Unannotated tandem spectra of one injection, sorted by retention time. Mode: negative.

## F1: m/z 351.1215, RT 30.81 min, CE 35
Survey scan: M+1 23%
137.9923=76.5
168.0204=3.4
189.0646=67.8
231.1644=9.4
259.1358=27.1
261.1885=24.0
277.1962=78.1
289.1921=42.9
291.2053=100.0
303.1753=6.8
307.0403=9.8
315.1869=6.9
321.0903=24.4
333.1528=24.1

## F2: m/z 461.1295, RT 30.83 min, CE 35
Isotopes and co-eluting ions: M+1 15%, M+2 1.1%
167.0683=2.9
193.0633=17.3
337.0902=62.1
355.1094=100.0

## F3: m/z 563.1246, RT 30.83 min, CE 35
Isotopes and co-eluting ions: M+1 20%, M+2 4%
225.0895=2.4
519.1720=100.0
545.1229=2.6

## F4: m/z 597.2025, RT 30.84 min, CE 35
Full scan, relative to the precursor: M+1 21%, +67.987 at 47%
553.3079=100.0

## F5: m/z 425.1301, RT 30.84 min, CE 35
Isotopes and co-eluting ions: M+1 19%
149.1347=2.3
183.0229=20.0
241.0942=27.7
293.1595=2.4
303.3793=4.9
304.2695=17.9
305.1573=4.4
341.2581=5.7
345.3192=3.8
370.1591=2.2
380.1925=5.5
381.3103=100.0
406.8638=4.2

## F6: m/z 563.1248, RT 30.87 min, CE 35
225.0946=4.7
269.2797=2.8
411.0486=2.2
445.3085=2.1
471.2249=2.1
479.5397=2.1
517.5463=2.3
519.3355=100.0
545.3120=3.7

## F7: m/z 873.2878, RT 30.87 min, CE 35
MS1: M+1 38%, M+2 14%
306.1600=33.8
410.9702=86.8
412.5035=60.2
414.8889=18.6
446.5464=45.1
529.5225=35.6
658.4424=36.9
697.5368=48.4
711.5531=57.3
721.1199=40.4
790.9639=47.5
795.2435=30.5
828.8406=52.4
855.4499=100.0

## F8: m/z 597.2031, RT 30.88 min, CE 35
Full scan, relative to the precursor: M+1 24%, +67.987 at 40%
299.0548=3.4
465.2748=3.2
553.4174=100.0
579.1231=2.3

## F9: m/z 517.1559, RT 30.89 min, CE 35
163.9681=8.7
178.9702=100.0
192.9263=5.9
261.9667=5.8
277.0488=8.8
301.1515=12.4
319.1472=7.6
337.0934=44.9
388.2268=83.0
431.1752=7.8
439.1221=7.3
471.2634=9.3
473.1917=8.8
499.1900=44.4

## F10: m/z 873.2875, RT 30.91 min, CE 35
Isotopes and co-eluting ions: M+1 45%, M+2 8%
373.1689=27.9
411.2117=49.5
461.3872=46.5
647.4271=28.1
662.3127=38.9
687.1045=80.2
698.5964=26.9
704.4985=39.4
741.1715=37.1
758.2610=27.7
826.8205=26.4
828.7261=100.0
851.0043=49.2
855.2651=64.6

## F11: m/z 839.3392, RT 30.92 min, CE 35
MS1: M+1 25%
502.8776=22.4
538.1697=21.6
575.4915=17.7
677.2054=24.2
702.9587=22.2
711.6279=18.8
731.4041=19.7
741.1996=28.0
775.4354=77.4
795.4055=33.5
805.4266=25.7
808.3526=100.0
809.1526=23.0
821.5198=32.4

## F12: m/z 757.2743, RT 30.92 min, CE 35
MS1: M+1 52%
295.1445=6.3
329.2147=50.7
427.2974=100.0
595.0567=4.5

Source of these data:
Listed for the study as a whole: Petroselinum crispum, blank sample
Acquired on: LTQ-FT (Thermo Fisher Scientific)
Sample: cultivar: Paramount; tissue: root; organism: Petroselinum crispum; treatment: cultivation shelf grown
Study: LC-MS analysis of parsley
Repository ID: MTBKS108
